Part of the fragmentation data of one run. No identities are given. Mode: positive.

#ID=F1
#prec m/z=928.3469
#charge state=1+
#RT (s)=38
- peak(140.0681, 999)
- peak(156.0420, 939)
- peak(928.3365, 417)
- peak(593.2162, 368)
- peak(257.1472, 154)
- peak(112.8960, 122)
- peak(185.9599, 71)
- peak(158.0403, 70)
- peak(74.0970, 68)
- peak(114.8932, 54)
END

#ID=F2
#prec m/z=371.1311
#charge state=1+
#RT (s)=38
- peak(140.0681, 999)
- peak(80.9484, 408)
- peak(156.0421, 329)
- peak(185.9597, 215)
- peak(303.1398, 172)
- peak(120.0033, 151)
- peak(112.8960, 101)
- peak(82.9454, 99)
- peak(169.9856, 91)
- peak(96.9222, 75)
END

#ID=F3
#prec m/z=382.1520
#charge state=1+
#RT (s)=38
- peak(140.0681, 999)
- peak(80.9484, 367)
- peak(265.0701, 301)
- peak(156.0421, 229)
- peak(169.9857, 185)
- peak(382.1485, 184)
- peak(96.9222, 171)
- peak(120.0034, 139)
- peak(82.9455, 126)
- peak(112.8960, 85)
END

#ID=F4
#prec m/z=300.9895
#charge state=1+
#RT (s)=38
- peak(169.9856, 999)
- peak(185.9597, 245)
- peak(218.9834, 239)
- peak(140.0681, 235)
- peak(260.0097, 150)
- peak(80.9484, 145)
- peak(240.2319, 120)
- peak(112.8959, 108)
- peak(153.9908, 78)
- peak(96.9221, 77)
END

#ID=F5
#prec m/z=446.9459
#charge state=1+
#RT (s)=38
- peak(140.0681, 999)
- peak(156.0421, 434)
- peak(169.9858, 167)
- peak(96.9221, 166)
- peak(185.9597, 95)
- peak(80.9484, 94)
- peak(153.9909, 78)
- peak(257.1469, 67)
- peak(98.9193, 55)
- peak(141.0717, 46)
END

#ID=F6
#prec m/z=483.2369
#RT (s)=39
- peak(249.0751, 999)
- peak(140.0680, 832)
- peak(366.1539, 767)
- peak(156.0419, 536)
- peak(112.8959, 197)
- peak(169.9856, 142)
- peak(96.9221, 124)
- peak(185.9596, 113)
- peak(114.8931, 107)
- peak(367.1558, 106)
END

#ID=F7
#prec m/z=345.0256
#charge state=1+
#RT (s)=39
- peak(140.0681, 999)
- peak(169.9857, 272)
- peak(156.0420, 197)
- peak(153.9909, 90)
- peak(96.9222, 76)
- peak(98.9194, 43)
- peak(112.8960, 41)
- peak(169.9649, 41)
- peak(80.9484, 30)
- peak(141.0716, 28)
END

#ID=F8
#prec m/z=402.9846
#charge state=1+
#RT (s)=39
- peak(140.0681, 999)
- peak(156.0420, 305)
- peak(169.9857, 213)
- peak(153.9908, 82)
- peak(112.8959, 69)
- peak(96.9221, 66)
- peak(169.9646, 48)
- peak(80.9484, 47)
- peak(141.0717, 36)
- peak(98.9193, 33)
END

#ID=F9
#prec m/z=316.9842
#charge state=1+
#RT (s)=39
- peak(169.9857, 999)
- peak(140.0681, 803)
- peak(185.9597, 478)
- peak(80.9484, 164)
- peak(82.9454, 81)
- peak(112.8959, 75)
- peak(257.1471, 73)
- peak(96.9221, 68)
- peak(156.0420, 67)
- peak(141.0717, 63)
END

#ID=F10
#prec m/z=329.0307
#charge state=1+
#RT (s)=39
- peak(140.0680, 999)
- peak(156.0419, 253)
- peak(153.9908, 244)
- peak(96.9221, 152)
- peak(80.9483, 90)
- peak(271.0638, 82)
- peak(182.0786, 54)
- peak(98.9845, 49)
- peak(82.9453, 43)
- peak(141.0717, 31)
END

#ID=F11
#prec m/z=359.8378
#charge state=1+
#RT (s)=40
- peak(169.9857, 999)
- peak(185.9598, 717)
- peak(140.0681, 400)
- peak(156.0421, 341)
- peak(112.8959, 204)
- peak(96.9221, 203)
- peak(153.9909, 135)
- peak(80.9484, 105)
- peak(169.9650, 85)
- peak(300.9874, 75)
END

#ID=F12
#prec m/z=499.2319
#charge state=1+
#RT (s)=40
- peak(140.0681, 999)
- peak(156.0421, 438)
- peak(382.1490, 245)
- peak(112.8960, 102)
- peak(169.9857, 99)
- peak(185.9599, 80)
- peak(96.9222, 72)
- peak(80.9483, 69)
- peak(265.0699, 68)
- peak(120.0033, 67)
END

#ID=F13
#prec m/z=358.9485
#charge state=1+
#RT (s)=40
- peak(169.9857, 999)
- peak(185.9598, 350)
- peak(96.9222, 167)
- peak(140.0681, 157)
- peak(153.9909, 140)
- peak(112.8960, 119)
- peak(300.9878, 92)
- peak(169.9651, 89)
- peak(80.9484, 83)
- peak(156.0422, 58)
END

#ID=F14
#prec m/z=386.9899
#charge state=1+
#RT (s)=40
- peak(140.0681, 999)
- peak(153.9908, 156)
- peak(156.0421, 155)
- peak(96.9222, 114)
- peak(80.9484, 55)
- peak(182.0789, 42)
- peak(271.0637, 38)
- peak(180.8943, 37)
- peak(141.0717, 33)
- peak(82.9454, 28)
END

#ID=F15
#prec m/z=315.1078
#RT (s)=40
- peak(140.0681, 999)
- peak(257.1470, 233)
- peak(80.9484, 225)
- peak(156.0421, 99)
- peak(198.0526, 88)
- peak(82.9454, 67)
- peak(141.0716, 60)
- peak(196.8677, 31)
END

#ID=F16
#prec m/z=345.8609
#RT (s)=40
- peak(140.0680, 999)
- peak(169.9856, 538)
- peak(156.0419, 233)
- peak(96.9221, 109)
- peak(153.9908, 78)
- peak(169.9648, 64)
- peak(141.0717, 56)
- peak(98.9193, 51)
- peak(80.9484, 35)
- peak(171.9814, 27)
END

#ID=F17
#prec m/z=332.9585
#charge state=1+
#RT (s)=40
- peak(140.0681, 999)
- peak(185.9597, 783)
- peak(156.0420, 396)
- peak(80.9483, 343)
- peak(96.9221, 213)
- peak(169.9856, 183)
- peak(98.9193, 144)
- peak(201.9337, 137)
- peak(291.0163, 82)
- peak(82.9454, 67)
END

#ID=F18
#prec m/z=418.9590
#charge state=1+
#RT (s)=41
- peak(156.0420, 999)
- peak(140.0681, 904)
- peak(169.9857, 408)
- peak(185.9597, 308)
- peak(112.8960, 121)
- peak(96.9222, 105)
- peak(240.2319, 71)
- peak(300.9877, 65)
- peak(303.1397, 63)
- peak(120.0033, 59)
END

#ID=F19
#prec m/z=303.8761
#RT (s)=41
- peak(140.0681, 999)
- peak(156.0420, 852)
- peak(185.9598, 685)
- peak(120.0034, 286)
- peak(80.9484, 273)
- peak(112.8960, 197)
- peak(114.8934, 171)
- peak(169.9857, 144)
- peak(187.9567, 114)
- peak(204.0716, 112)
END

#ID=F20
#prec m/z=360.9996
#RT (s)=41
- peak(156.0420, 999)
- peak(140.0681, 577)
- peak(169.9857, 507)
- peak(185.9597, 436)
- peak(80.9484, 136)
- peak(112.8959, 122)
- peak(120.0033, 100)
- peak(303.1399, 96)
- peak(96.9221, 86)
- peak(214.0061, 77)
END

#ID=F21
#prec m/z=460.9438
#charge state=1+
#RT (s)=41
- peak(140.0681, 999)
- peak(156.0420, 335)
- peak(169.9856, 171)
- peak(96.9221, 74)
- peak(153.9908, 66)
- peak(112.8959, 61)
- peak(141.0716, 40)
- peak(169.9646, 40)
- peak(257.1468, 37)
- peak(80.9483, 35)
END

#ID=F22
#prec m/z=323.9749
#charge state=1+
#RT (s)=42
- peak(140.0681, 999)
- peak(80.9484, 236)
- peak(265.0702, 109)
- peak(169.9857, 94)
- peak(96.9221, 82)
- peak(82.9454, 81)
- peak(156.0420, 78)
- peak(120.0033, 39)
- peak(98.9193, 37)
- peak(141.0716, 37)
END

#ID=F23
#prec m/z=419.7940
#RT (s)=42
- peak(156.0420, 999)
- peak(140.0681, 758)
- peak(185.9597, 567)
- peak(169.9857, 427)
- peak(112.8960, 168)
- peak(96.9221, 142)
- peak(303.1398, 138)
- peak(120.0033, 100)
- peak(80.9483, 75)
- peak(114.8934, 68)
END

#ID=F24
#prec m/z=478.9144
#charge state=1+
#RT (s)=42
- peak(156.0421, 999)
- peak(140.0681, 944)
- peak(185.9597, 285)
- peak(169.9857, 215)
- peak(112.8959, 140)
- peak(96.9221, 85)
- peak(158.0399, 78)
- peak(114.8933, 70)
- peak(80.9484, 56)
- peak(141.0717, 53)
END

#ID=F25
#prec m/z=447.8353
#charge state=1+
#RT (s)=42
- peak(140.0681, 999)
- peak(156.0420, 536)
- peak(169.9857, 269)
- peak(185.9597, 256)
- peak(96.9222, 96)
- peak(153.9908, 93)
- peak(80.9484, 78)
- peak(257.1469, 75)
- peak(141.0716, 56)
- peak(112.8960, 45)
END

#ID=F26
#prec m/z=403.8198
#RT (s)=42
- peak(140.0681, 999)
- peak(169.9857, 396)
- peak(156.0421, 305)
- peak(96.9221, 90)
- peak(169.9650, 68)
- peak(153.9909, 59)
- peak(112.8960, 57)
- peak(141.0718, 55)
- peak(257.1470, 46)
- peak(80.9484, 44)
END

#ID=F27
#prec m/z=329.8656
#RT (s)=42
- peak(140.0681, 999)
- peak(156.0420, 470)
- peak(153.9908, 385)
- peak(80.9484, 142)
- peak(271.0639, 107)
- peak(96.9222, 105)
- peak(141.0717, 57)
- peak(213.9262, 49)
- peak(98.9846, 48)
- peak(182.0788, 47)
END

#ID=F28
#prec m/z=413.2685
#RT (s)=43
- peak(140.0681, 999)
- peak(156.0420, 304)
- peak(169.9857, 296)
- peak(112.8960, 139)
- peak(413.2659, 99)
- peak(120.0034, 93)
- peak(185.9597, 86)
- peak(96.9221, 86)
- peak(301.1407, 80)
- peak(164.9204, 78)
END

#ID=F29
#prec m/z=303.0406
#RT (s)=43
- peak(156.0420, 999)
- peak(140.0681, 807)
- peak(185.9597, 340)
- peak(80.9484, 315)
- peak(120.0033, 227)
- peak(169.9857, 167)
- peak(112.8959, 145)
- peak(204.0715, 112)
- peak(186.0608, 109)
- peak(171.9807, 84)
END

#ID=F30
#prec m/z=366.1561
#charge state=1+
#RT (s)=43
- peak(249.0752, 999)
- peak(140.0681, 276)
- peak(156.0420, 117)
- peak(250.0768, 77)
- peak(366.1538, 69)
- peak(80.9483, 58)
- peak(120.0034, 57)
- peak(96.9221, 34)
- peak(112.8960, 32)
- peak(169.9856, 29)
END

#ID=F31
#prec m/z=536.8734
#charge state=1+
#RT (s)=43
- peak(140.0681, 999)
- peak(156.0421, 947)
- peak(185.9597, 176)
- peak(169.9858, 150)
- peak(112.8959, 88)
- peak(141.0716, 63)
- peak(96.9221, 60)
- peak(158.0400, 58)
- peak(257.1469, 50)
- peak(157.0456, 48)
END

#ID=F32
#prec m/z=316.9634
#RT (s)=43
- peak(169.9857, 999)
- peak(140.0681, 822)
- peak(185.9598, 410)
- peak(80.9484, 145)
- peak(257.1470, 82)
- peak(82.9454, 69)
- peak(141.0717, 68)
- peak(156.0421, 65)
- peak(112.8960, 64)
- peak(201.9338, 60)
END

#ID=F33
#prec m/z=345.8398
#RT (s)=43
- peak(140.0681, 999)
- peak(169.9857, 460)
- peak(156.0420, 248)
- peak(96.9222, 106)
- peak(153.9908, 70)
- peak(141.0716, 58)
- peak(169.9649, 57)
- peak(98.9193, 47)
- peak(80.9483, 40)
- peak(120.0034, 28)
END

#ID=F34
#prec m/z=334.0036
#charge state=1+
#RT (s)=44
- peak(140.0681, 999)
- peak(156.0420, 245)
- peak(185.9597, 130)
- peak(80.9483, 124)
- peak(169.9857, 102)
- peak(82.9454, 78)
- peak(160.0967, 62)
- peak(96.9222, 52)
- peak(120.0033, 47)
- peak(98.9194, 46)
END

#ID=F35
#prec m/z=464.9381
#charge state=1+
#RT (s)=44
- peak(140.0681, 999)
- peak(156.0420, 667)
- peak(185.9597, 250)
- peak(169.9856, 208)
- peak(201.9337, 130)
- peak(112.8960, 88)
- peak(96.9222, 88)
- peak(257.1468, 66)
- peak(141.0716, 56)
- peak(158.0399, 53)
END

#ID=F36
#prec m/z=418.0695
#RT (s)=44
- peak(140.0681, 999)
- peak(156.0420, 614)
- peak(169.9857, 228)
- peak(185.9597, 208)
- peak(271.0638, 123)
- peak(240.2319, 112)
- peak(112.8959, 105)
- peak(96.9221, 87)
- peak(118.0864, 60)
- peak(301.2847, 45)
END

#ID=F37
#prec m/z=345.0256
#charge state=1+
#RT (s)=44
- peak(140.0681, 999)
- peak(156.0421, 222)
- peak(169.9857, 169)
- peak(153.9908, 70)
- peak(227.2230, 61)
- peak(96.9221, 49)
- peak(287.0376, 31)
- peak(118.0864, 29)
- peak(141.0716, 26)
- peak(120.0033, 25)
END

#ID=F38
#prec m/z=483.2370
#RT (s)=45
- peak(249.0751, 999)
- peak(366.1539, 774)
- peak(140.0680, 619)
- peak(156.0419, 307)
- peak(367.1557, 103)
- peak(250.0767, 102)
- peak(169.9856, 65)
- peak(219.0826, 60)
- peak(120.0033, 53)
- peak(112.8959, 47)
END

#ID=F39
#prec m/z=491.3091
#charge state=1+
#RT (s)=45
- peak(140.0680, 999)
- peak(156.0420, 524)
- peak(257.1469, 489)
- peak(185.9596, 229)
- peak(169.9856, 224)
- peak(112.8959, 88)
- peak(316.9843, 65)
- peak(201.9335, 42)
- peak(96.9221, 38)
- peak(300.9879, 38)
END

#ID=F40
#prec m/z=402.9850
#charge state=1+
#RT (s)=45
- peak(140.0681, 999)
- peak(156.0420, 340)
- peak(169.9856, 115)
- peak(271.0639, 80)
- peak(153.9908, 59)
- peak(219.0826, 42)
- peak(141.0716, 35)
- peak(96.9221, 31)
- peak(120.0033, 29)
- peak(257.1468, 27)
END

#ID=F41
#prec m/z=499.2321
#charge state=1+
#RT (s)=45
- peak(140.0681, 999)
- peak(156.0420, 539)
- peak(382.1497, 158)
- peak(257.1469, 118)
- peak(169.9856, 108)
- peak(120.0033, 72)
- peak(185.9595, 71)
- peak(135.9772, 57)
- peak(219.0827, 49)
- peak(235.0564, 47)
END

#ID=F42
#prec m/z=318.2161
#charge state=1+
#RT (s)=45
- peak(144.1019, 999)
- peak(140.0681, 357)
- peak(175.1189, 320)
- peak(156.0421, 181)
- peak(169.9857, 116)
- peak(120.0033, 91)
- peak(185.9598, 84)
- peak(187.9568, 82)
- peak(112.8959, 80)
- peak(201.9337, 70)
END

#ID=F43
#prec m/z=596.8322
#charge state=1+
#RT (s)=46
- peak(140.0681, 999)
- peak(156.0420, 766)
- peak(185.9597, 256)
- peak(201.9337, 145)
- peak(257.1472, 100)
- peak(169.9857, 100)
- peak(219.0825, 81)
- peak(141.0717, 59)
- peak(271.0641, 55)
- peak(332.9568, 53)
END

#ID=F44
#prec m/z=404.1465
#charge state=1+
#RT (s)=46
- peak(140.0680, 999)
- peak(156.0420, 419)
- peak(169.9856, 280)
- peak(257.1469, 250)
- peak(141.0717, 53)
- peak(271.0641, 36)
- peak(278.9931, 35)
- peak(219.0828, 26)
- peak(346.0836, 25)
END

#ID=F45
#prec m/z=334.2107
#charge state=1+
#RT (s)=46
- peak(160.0968, 999)
- peak(140.0681, 383)
- peak(175.1189, 371)
- peak(118.0865, 113)
- peak(156.0420, 61)
- peak(216.2264, 59)
- peak(293.0140, 48)
- peak(219.0827, 47)
- peak(120.0033, 46)
- peak(185.9597, 43)
END

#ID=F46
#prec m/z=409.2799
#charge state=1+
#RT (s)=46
- peak(118.0864, 999)
- peak(175.1188, 375)
- peak(140.0681, 358)
- peak(156.0420, 275)
- peak(169.9857, 223)
- peak(262.9978, 132)
- peak(219.0827, 108)
- peak(293.1112, 76)
- peak(292.1976, 53)
- peak(185.9597, 51)
END

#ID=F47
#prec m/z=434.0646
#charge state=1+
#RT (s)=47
- peak(140.0680, 999)
- peak(156.0419, 601)
- peak(185.9596, 185)
- peak(287.0376, 125)
- peak(169.9856, 114)
- peak(271.0638, 67)
- peak(257.1470, 51)
- peak(141.0716, 37)
- peak(303.0114, 22)
- peak(74.0970, 21)
END

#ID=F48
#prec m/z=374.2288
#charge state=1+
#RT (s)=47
- peak(169.9857, 999)
- peak(140.0681, 332)
- peak(118.0864, 154)
- peak(227.1001, 132)
- peak(185.9597, 128)
- peak(265.0551, 98)
- peak(249.0821, 72)
- peak(285.0398, 61)
- peak(257.1469, 59)
- peak(267.0801, 37)
END

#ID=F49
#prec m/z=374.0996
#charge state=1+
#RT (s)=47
- peak(169.9857, 999)
- peak(140.0681, 288)
- peak(118.0864, 142)
- peak(227.1001, 140)
- peak(265.0553, 116)
- peak(185.9596, 86)
- peak(249.0823, 76)
- peak(285.0399, 68)
- peak(257.1469, 48)
- peak(267.0800, 34)
END

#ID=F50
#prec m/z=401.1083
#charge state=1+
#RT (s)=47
- peak(168.0766, 999)
- peak(127.0325, 818)
- peak(401.1057, 610)
- peak(202.0643, 468)
- peak(140.0681, 414)
- peak(201.0564, 249)
- peak(234.0363, 245)
- peak(271.0638, 200)
- peak(170.0922, 150)
- peak(197.1008, 123)
END

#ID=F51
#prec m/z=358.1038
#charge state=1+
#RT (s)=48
- peak(249.0817, 999)
- peak(267.0799, 207)
- peak(269.0413, 203)
- peak(160.0344, 144)
- peak(134.0188, 133)
- peak(243.0258, 84)
- peak(169.9858, 77)
- peak(144.1018, 70)
- peak(118.0864, 59)
- peak(140.0681, 51)
END

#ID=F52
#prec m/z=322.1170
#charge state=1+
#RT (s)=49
- peak(175.1188, 999)
- peak(118.0864, 726)
- peak(214.0060, 644)
- peak(127.0325, 198)
- peak(192.0240, 81)
- peak(140.0680, 77)
- peak(202.0641, 69)
- peak(278.9628, 68)
- peak(168.0766, 51)
- peak(234.0362, 50)
END

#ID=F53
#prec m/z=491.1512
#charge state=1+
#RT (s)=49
- peak(287.0376, 999)
- peak(140.0680, 343)
- peak(402.0908, 115)
- peak(376.0749, 101)
- peak(382.0695, 71)
- peak(169.9856, 62)
- peak(110.0273, 49)
- peak(361.0046, 48)
- peak(148.0036, 47)
- peak(265.0559, 46)
END

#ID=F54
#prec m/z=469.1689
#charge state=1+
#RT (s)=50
- peak(265.0560, 999)
- peak(283.0559, 232)
- peak(140.0681, 102)
- peak(176.0082, 74)
- peak(323.0133, 65)
- peak(149.9926, 61)
- peak(175.1189, 52)
- peak(380.1099, 50)
- peak(266.0594, 43)
- peak(360.0879, 43)
END

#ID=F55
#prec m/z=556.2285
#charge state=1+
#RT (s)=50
- peak(227.1000, 999)
- peak(431.1986, 124)
- peak(205.1181, 107)
- peak(352.1021, 78)
- peak(342.1501, 66)
- peak(156.0418, 54)
- peak(169.9856, 50)
- peak(261.0754, 49)
- peak(140.0680, 46)
- peak(116.0708, 46)
END

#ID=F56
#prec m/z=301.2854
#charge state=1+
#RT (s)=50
- peak(240.2319, 999)
- peak(192.0242, 318)
- peak(169.9856, 243)
- peak(261.0755, 141)
- peak(241.2353, 79)
- peak(153.9907, 56)
- peak(283.0209, 41)
- peak(301.2845, 41)
- peak(169.9648, 33)
- peak(243.0642, 27)
END

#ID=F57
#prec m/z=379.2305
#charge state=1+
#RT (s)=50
- peak(175.1189, 999)
- peak(271.0637, 994)
- peak(271.0281, 155)
- peak(127.0325, 135)
- peak(270.0302, 100)
- peak(235.0390, 93)
- peak(234.0363, 76)
- peak(336.0204, 69)
- peak(118.0865, 67)
- peak(140.0681, 59)
END

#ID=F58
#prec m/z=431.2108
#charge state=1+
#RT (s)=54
- peak(227.1003, 999)
- peak(205.1182, 522)
- peak(116.0708, 363)
- peak(245.0981, 168)
- peak(342.1507, 156)
- peak(271.1135, 117)
- peak(138.0525, 60)
- peak(316.1345, 55)
- peak(263.1083, 49)
- peak(228.1037, 36)
END

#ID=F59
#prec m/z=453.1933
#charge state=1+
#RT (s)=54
- peak(249.0823, 999)
- peak(267.0799, 212)
- peak(227.1001, 114)
- peak(160.0344, 98)
- peak(159.1127, 84)
- peak(134.0188, 82)
- peak(364.1328, 55)
- peak(250.0857, 49)
- peak(70.0657, 44)
- peak(84.0812, 43)
END

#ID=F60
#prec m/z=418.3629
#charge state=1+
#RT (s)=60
- peak(240.2319, 999)
- peak(118.0864, 619)
- peak(301.2845, 403)
- peak(271.0272, 172)
- peak(241.2353, 67)
- peak(148.0602, 51)
- peak(302.2877, 33)
- peak(127.0328, 23)
END

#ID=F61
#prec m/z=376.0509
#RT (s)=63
- peak(267.0314, 999)
- peak(261.0755, 125)
- peak(287.0037, 109)
- peak(110.0272, 62)
- peak(70.0656, 50)
- peak(195.0104, 42)
- peak(213.0207, 39)
- peak(260.9878, 35)
- peak(268.0340, 35)
- peak(239.0363, 35)
END

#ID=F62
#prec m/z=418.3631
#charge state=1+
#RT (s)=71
- peak(240.2319, 999)
- peak(118.0864, 580)
- peak(301.2846, 399)
- peak(271.0273, 171)
- peak(241.2357, 74)
- peak(148.0604, 54)
- peak(302.2887, 31)
- peak(127.0323, 30)
- peak(70.0659, 20)
END

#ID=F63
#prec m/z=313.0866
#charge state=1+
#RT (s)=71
- peak(267.0316, 999)
- peak(211.0920, 583)
- peak(239.0364, 127)
- peak(221.0258, 91)
- peak(255.0817, 77)
- peak(237.0712, 69)
- peak(159.1127, 68)
- peak(70.0656, 63)
- peak(224.2008, 59)
- peak(193.0813, 56)
END

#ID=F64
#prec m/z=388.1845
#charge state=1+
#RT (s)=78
- peak(184.0733, 999)
- peak(59.0611, 54)
- peak(287.1457, 51)
- peak(127.0325, 50)
- peak(86.0968, 48)
- peak(241.0494, 34)
- peak(202.0640, 30)
- peak(118.0861, 24)
- peak(84.0811, 24)
END

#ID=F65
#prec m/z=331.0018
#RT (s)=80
- peak(98.9846, 999)
- peak(269.2668, 311)
- peak(176.9891, 74)
- peak(118.0865, 50)
- peak(84.0813, 46)
- peak(271.0278, 45)
- peak(174.9923, 44)
- peak(268.2634, 39)
- peak(302.8671, 36)
- peak(215.9656, 29)
END

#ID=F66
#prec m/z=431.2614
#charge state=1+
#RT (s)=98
- peak(431.2623, 999)
- peak(184.0734, 602)
- peak(98.9846, 405)
- peak(127.0327, 86)
- peak(239.0004, 54)
- peak(86.0968, 52)
- peak(289.1301, 51)
- peak(198.0875, 48)
- peak(208.9538, 46)
- peak(91.0578, 46)
END

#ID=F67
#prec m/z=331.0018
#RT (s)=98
- peak(98.9845, 999)
- peak(269.2667, 287)
- peak(176.9891, 82)
- peak(174.9922, 51)
- peak(302.8665, 42)
- peak(268.2633, 40)
- peak(258.8772, 36)
- peak(270.2697, 33)
- peak(100.9887, 22)
- peak(84.0813, 20)
END

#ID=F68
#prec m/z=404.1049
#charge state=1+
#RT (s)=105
- peak(168.0768, 999)
- peak(127.0326, 612)
- peak(129.0283, 480)
- peak(202.0641, 262)
- peak(236.0320, 217)
- peak(204.0593, 204)
- peak(404.1050, 197)
- peak(169.0806, 187)
- peak(201.0567, 137)
- peak(170.0938, 132)
END

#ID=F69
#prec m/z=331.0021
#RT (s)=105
- peak(98.9846, 999)
- peak(269.2667, 296)
- peak(176.9891, 93)
- peak(174.9921, 47)
- peak(302.8665, 46)
- peak(268.2633, 44)
- peak(258.8770, 38)
- peak(270.2696, 30)
- peak(116.9948, 27)
- peak(100.9888, 21)
END

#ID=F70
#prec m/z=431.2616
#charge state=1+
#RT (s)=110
- peak(431.2622, 999)
- peak(184.0733, 491)
- peak(98.9846, 338)
- peak(127.0326, 62)
- peak(208.9536, 47)
- peak(289.1292, 45)
- peak(86.0970, 41)
- peak(202.0647, 38)
- peak(91.0578, 23)
- peak(84.0813, 22)
END

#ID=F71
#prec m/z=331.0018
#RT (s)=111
- peak(98.9846, 999)
- peak(269.2667, 350)
- peak(176.9891, 84)
- peak(302.8669, 61)
- peak(210.1852, 57)
- peak(174.9923, 52)
- peak(258.8772, 51)
- peak(268.2633, 49)
- peak(270.2696, 36)
- peak(100.9887, 24)
END

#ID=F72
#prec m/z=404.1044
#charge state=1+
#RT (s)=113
- peak(168.0767, 999)
- peak(127.0325, 568)
- peak(129.0283, 454)
- peak(202.0641, 241)
- peak(169.0805, 203)
- peak(404.1056, 194)
- peak(204.0591, 188)
- peak(236.0320, 186)
- peak(201.0567, 147)
- peak(170.0935, 120)
END

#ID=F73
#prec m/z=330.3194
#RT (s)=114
- peak(98.9845, 999)
- peak(268.2632, 785)
- peak(269.2666, 452)
- peak(176.9890, 84)
- peak(258.8765, 60)
- peak(174.9921, 57)
- peak(302.8665, 54)
- peak(210.1851, 45)
- peak(116.9950, 25)
- peak(184.0731, 20)
END

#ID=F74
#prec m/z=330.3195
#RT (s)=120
- peak(98.9845, 999)
- peak(268.2633, 752)
- peak(269.2666, 435)
- peak(176.9891, 82)
- peak(302.8665, 56)
- peak(174.9923, 53)
- peak(258.8766, 49)
- peak(210.1851, 36)
- peak(116.9949, 23)
- peak(100.9888, 21)
END

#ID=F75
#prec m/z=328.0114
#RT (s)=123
- peak(98.9845, 999)
- peak(268.2632, 120)
- peak(174.9920, 119)
- peak(116.9949, 21)
END

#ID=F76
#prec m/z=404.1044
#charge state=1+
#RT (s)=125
- peak(168.0765, 999)
- peak(127.0325, 548)
- peak(129.0281, 421)
- peak(202.0643, 236)
- peak(404.1048, 218)
- peak(204.0595, 210)
- peak(169.0805, 175)
- peak(236.0313, 171)
- peak(201.0563, 146)
- peak(170.0934, 140)
END

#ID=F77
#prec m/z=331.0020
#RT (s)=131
- peak(98.9846, 999)
- peak(269.2667, 381)
- peak(176.9890, 86)
- peak(302.8669, 60)
- peak(268.2634, 58)
- peak(258.8773, 52)
- peak(174.9921, 51)
- peak(270.2698, 37)
- peak(210.1851, 31)
- peak(116.9949, 24)
END

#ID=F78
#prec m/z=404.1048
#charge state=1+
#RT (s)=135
- peak(168.0767, 999)
- peak(127.0325, 569)
- peak(129.0283, 429)
- peak(202.0646, 257)
- peak(236.0319, 220)
- peak(204.0594, 214)
- peak(404.1050, 213)
- peak(169.0804, 209)
- peak(170.0936, 157)
- peak(201.0564, 133)
END

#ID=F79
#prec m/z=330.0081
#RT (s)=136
- peak(268.2634, 999)
- peak(98.9846, 843)
- peak(269.2667, 195)
- peak(174.9921, 64)
- peak(176.9891, 49)
END

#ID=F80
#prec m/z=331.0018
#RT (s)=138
- peak(98.9845, 999)
- peak(269.2664, 355)
- peak(176.9889, 83)
- peak(268.2629, 57)
- peak(302.8663, 56)
- peak(258.8773, 52)
- peak(174.9921, 46)
- peak(270.2696, 38)
- peak(210.1853, 28)
- peak(100.9887, 27)
END

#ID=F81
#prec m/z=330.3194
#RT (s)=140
- peak(98.9845, 999)
- peak(268.2631, 790)
- peak(269.2664, 459)
- peak(176.9889, 76)
- peak(302.8669, 60)
- peak(174.9921, 51)
- peak(258.8772, 47)
- peak(270.2702, 20)
END

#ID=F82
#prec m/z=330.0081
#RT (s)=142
- peak(268.2632, 999)
- peak(98.9846, 836)
- peak(269.2665, 218)
- peak(174.9920, 65)
- peak(176.9890, 47)
- peak(302.8665, 22)
END

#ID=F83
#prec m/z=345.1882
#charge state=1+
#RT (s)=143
- peak(284.2580, 999)
- peak(345.1882, 836)
- peak(265.9944, 135)
- peak(66.9676, 93)
- peak(266.2482, 93)
- peak(283.2455, 91)
- peak(122.0709, 77)
- peak(284.0044, 55)
- peak(255.1565, 53)
- peak(89.0602, 42)
END

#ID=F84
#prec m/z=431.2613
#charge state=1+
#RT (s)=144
- peak(431.2618, 999)
- peak(98.9846, 331)
- peak(184.0734, 249)
- peak(127.0327, 52)
- peak(208.9541, 24)
- peak(361.0289, 19)
- peak(75.0003, 18)
- peak(104.1075, 15)
- peak(202.0647, 15)
- peak(91.0579, 15)
END

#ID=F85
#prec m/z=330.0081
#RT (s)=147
- peak(268.2633, 999)
- peak(98.9845, 852)
- peak(269.2665, 206)
- peak(174.9921, 54)
- peak(176.9892, 41)
END

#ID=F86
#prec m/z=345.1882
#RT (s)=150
- peak(284.2580, 999)
- peak(345.1880, 895)
- peak(265.9951, 175)
- peak(283.2462, 97)
- peak(266.2469, 83)
- peak(122.0714, 70)
- peak(287.1454, 54)
- peak(284.0044, 54)
- peak(70.0656, 46)
- peak(255.1552, 44)
END

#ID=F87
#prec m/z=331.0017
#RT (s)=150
- peak(98.9845, 999)
- peak(269.2665, 411)
- peak(176.9889, 80)
- peak(302.8665, 64)
- peak(268.2632, 56)
- peak(258.8770, 50)
- peak(174.9922, 47)
- peak(270.2696, 44)
- peak(116.9949, 25)
- peak(284.8557, 22)
END

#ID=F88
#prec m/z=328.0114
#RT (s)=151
- peak(98.9845, 999)
- peak(268.2632, 131)
- peak(174.9920, 114)
- peak(116.9949, 23)
- peak(176.9890, 21)
END

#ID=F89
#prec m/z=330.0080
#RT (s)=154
- peak(268.2632, 999)
- peak(98.9845, 940)
- peak(269.2665, 203)
- peak(174.9921, 70)
- peak(176.9890, 60)
END

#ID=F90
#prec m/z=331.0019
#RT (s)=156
- peak(98.9845, 999)
- peak(269.2666, 398)
- peak(176.9890, 84)
- peak(302.8667, 61)
- peak(268.2632, 61)
- peak(258.8769, 59)
- peak(270.2696, 47)
- peak(174.9921, 47)
- peak(100.9888, 26)
- peak(116.9948, 21)
END

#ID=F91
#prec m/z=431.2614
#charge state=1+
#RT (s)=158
- peak(431.2622, 999)
- peak(98.9845, 309)
- peak(184.0732, 115)
- peak(208.9536, 42)
- peak(67.0348, 41)
- peak(91.0578, 41)
- peak(361.0261, 31)
- peak(75.0002, 17)
- peak(72.0812, 15)
- peak(70.0656, 14)
END

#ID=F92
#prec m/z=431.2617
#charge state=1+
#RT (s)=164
- peak(431.2621, 999)
- peak(98.9846, 293)
- peak(184.0732, 112)
- peak(67.0524, 68)
- peak(361.0273, 38)
- peak(91.0577, 37)
- peak(208.9530, 37)
- peak(75.0002, 21)
- peak(84.0812, 17)
- peak(210.9511, 15)
END

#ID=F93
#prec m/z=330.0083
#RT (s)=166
- peak(268.2632, 999)
- peak(98.9845, 766)
- peak(269.2665, 212)
- peak(174.9919, 62)
- peak(176.9892, 37)
END

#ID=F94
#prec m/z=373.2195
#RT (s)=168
- peak(373.2196, 999)
- peak(91.0578, 223)
- peak(287.0069, 106)
- peak(73.0474, 70)
- peak(66.9117, 54)
- peak(357.0682, 50)
- peak(93.0545, 41)
- peak(285.0102, 38)
- peak(286.0098, 31)
- peak(184.0732, 23)
END

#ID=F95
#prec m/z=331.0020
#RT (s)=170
- peak(98.9845, 999)
- peak(269.2665, 409)
- peak(176.9889, 80)
- peak(268.2630, 66)
- peak(258.8767, 56)
- peak(302.8665, 56)
- peak(174.9918, 44)
- peak(270.2696, 35)
- peak(116.9948, 25)
- peak(100.9885, 22)
END

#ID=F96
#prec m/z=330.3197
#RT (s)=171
- peak(98.9845, 999)
- peak(268.2633, 684)
- peak(269.2666, 519)
- peak(176.9889, 78)
- peak(302.8668, 69)
- peak(174.9922, 60)
- peak(258.8768, 51)
- peak(270.2698, 26)
- peak(116.9950, 22)
- peak(330.3184, 20)
END

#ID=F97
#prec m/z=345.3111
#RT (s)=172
- peak(284.2580, 999)
- peak(265.9941, 141)
- peak(266.2465, 93)
- peak(285.2608, 66)
- peak(283.2456, 61)
- peak(287.1465, 51)
- peak(345.3097, 50)
- peak(255.1555, 44)
- peak(318.0341, 44)
- peak(210.0557, 43)
END

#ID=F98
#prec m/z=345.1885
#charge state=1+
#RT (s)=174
- peak(284.2583, 999)
- peak(345.1880, 822)
- peak(265.9941, 129)
- peak(283.2460, 110)
- peak(266.2476, 93)
- peak(285.2624, 68)
- peak(122.0714, 47)
- peak(287.1465, 44)
- peak(255.1580, 39)
- peak(84.0812, 34)
END

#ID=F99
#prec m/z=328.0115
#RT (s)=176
- peak(98.9845, 999)
- peak(268.2632, 179)
- peak(174.9920, 112)
- peak(116.9949, 21)
END

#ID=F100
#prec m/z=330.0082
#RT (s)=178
- peak(268.2632, 999)
- peak(98.9845, 783)
- peak(269.2666, 207)
- peak(174.9919, 57)
- peak(176.9890, 38)
END

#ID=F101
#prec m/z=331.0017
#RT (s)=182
- peak(98.9845, 999)
- peak(269.2666, 470)
- peak(176.9890, 77)
- peak(268.2630, 74)
- peak(302.8666, 68)
- peak(258.8770, 67)
- peak(270.2697, 54)
- peak(174.9920, 51)
- peak(100.9887, 26)
- peak(284.8561, 23)
END

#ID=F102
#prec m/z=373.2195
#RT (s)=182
- peak(373.2195, 999)
- peak(91.0578, 234)
- peak(287.0065, 120)
- peak(73.0472, 42)
- peak(93.0544, 39)
- peak(285.0097, 36)
- peak(264.8795, 26)
- peak(286.0097, 25)
- peak(357.0683, 25)
- peak(92.0567, 21)
END

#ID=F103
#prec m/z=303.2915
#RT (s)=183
- peak(241.2354, 999)
- peak(242.2384, 199)
- peak(240.2320, 168)
- peak(259.8592, 80)
- peak(184.0732, 47)
- peak(262.8733, 37)
- peak(206.0550, 27)
END

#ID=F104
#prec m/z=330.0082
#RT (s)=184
- peak(268.2634, 999)
- peak(98.9846, 767)
- peak(269.2668, 206)
- peak(174.9920, 47)
- peak(176.9890, 44)
END

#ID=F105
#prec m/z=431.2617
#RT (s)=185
- peak(431.2620, 999)
- peak(98.9846, 348)
- peak(184.0733, 77)
- peak(91.0576, 54)
- peak(208.9534, 22)
- peak(361.0271, 21)
- peak(86.0969, 20)
- peak(210.9491, 20)
- peak(75.0002, 13)
- peak(127.0328, 13)
END

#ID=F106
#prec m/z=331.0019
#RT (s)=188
- peak(98.9845, 999)
- peak(269.2666, 497)
- peak(176.9889, 83)
- peak(302.8668, 77)
- peak(268.2633, 73)
- peak(258.8768, 61)
- peak(270.2701, 56)
- peak(174.9921, 50)
- peak(284.8557, 20)
END

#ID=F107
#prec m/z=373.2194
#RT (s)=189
- peak(373.2196, 999)
- peak(91.0579, 205)
- peak(287.0070, 125)
- peak(73.0474, 70)
- peak(357.0691, 41)
- peak(93.0544, 39)
- peak(285.0100, 37)
- peak(270.9771, 16)
- peak(184.0735, 13)
- peak(92.0572, 13)
END

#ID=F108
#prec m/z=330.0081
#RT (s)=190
- peak(268.2632, 999)
- peak(98.9845, 699)
- peak(269.2665, 203)
- peak(174.9921, 53)
- peak(176.9891, 40)
END

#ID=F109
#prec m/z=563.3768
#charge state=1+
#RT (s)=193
- peak(563.3767, 999)
- peak(66.8931, 100)
- peak(184.0738, 24)
- peak(86.0971, 19)
- peak(283.9849, 18)
- peak(127.0328, 15)
- peak(70.0660, 14)
- peak(392.0045, 13)
- peak(415.1768, 12)
- peak(89.1242, 11)
END

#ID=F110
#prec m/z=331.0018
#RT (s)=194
- peak(98.9845, 999)
- peak(269.2666, 501)
- peak(176.9890, 85)
- peak(268.2633, 74)
- peak(302.8667, 67)
- peak(258.8770, 65)
- peak(270.2698, 56)
- peak(174.9921, 52)
- peak(100.9888, 23)
- peak(116.9951, 22)
END

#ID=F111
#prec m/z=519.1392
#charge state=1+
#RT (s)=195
- peak(299.0616, 999)
- peak(167.0554, 475)
- peak(91.0580, 329)
- peak(344.9758, 283)
- peak(67.0403, 201)
- peak(300.0622, 135)
- peak(184.0739, 123)
- peak(149.0450, 119)
- peak(359.0293, 115)
- peak(281.0514, 108)
END

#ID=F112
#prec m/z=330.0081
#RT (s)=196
- peak(268.2633, 999)
- peak(98.9846, 623)
- peak(269.2666, 197)
- peak(174.9921, 47)
- peak(176.9892, 32)
END

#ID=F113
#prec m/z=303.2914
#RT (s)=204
- peak(241.2354, 999)
- peak(240.2321, 184)
- peak(242.2385, 183)
- peak(259.8589, 84)
- peak(262.8736, 41)
- peak(184.0732, 36)
- peak(227.8690, 23)
- peak(206.0554, 22)
END

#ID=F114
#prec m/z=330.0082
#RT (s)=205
- peak(268.2633, 999)
- peak(98.9846, 402)
- peak(269.2666, 219)
- peak(174.9921, 29)
END

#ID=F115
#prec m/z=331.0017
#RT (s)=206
- peak(98.9845, 999)
- peak(269.2666, 747)
- peak(268.2631, 104)
- peak(302.8668, 101)
- peak(176.9891, 85)
- peak(258.8770, 76)
- peak(270.2697, 74)
- peak(174.9922, 49)
- peak(284.8552, 27)
- peak(116.9949, 23)
END

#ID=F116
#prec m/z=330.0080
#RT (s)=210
- peak(268.2632, 999)
- peak(98.9845, 528)
- peak(269.2665, 210)
- peak(174.9921, 37)
- peak(176.9892, 26)
END

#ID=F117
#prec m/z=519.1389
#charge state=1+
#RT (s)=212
- peak(299.0611, 999)
- peak(167.0553, 487)
- peak(344.9763, 285)
- peak(66.9149, 266)
- peak(91.0577, 260)
- peak(149.0450, 138)
- peak(239.0948, 134)
- peak(300.0624, 131)
- peak(281.0500, 116)
- peak(359.0273, 109)
END

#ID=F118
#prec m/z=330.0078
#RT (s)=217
- peak(268.2632, 999)
- peak(98.9845, 536)
- peak(269.2666, 211)
- peak(174.9921, 40)
- peak(176.9890, 25)
END

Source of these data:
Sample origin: Bathymodiolus childressi
Acquired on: Q Exactive
Preparation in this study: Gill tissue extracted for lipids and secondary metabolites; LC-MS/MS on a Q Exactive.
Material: gill tissue
Dataset: Bathymodiolus comp
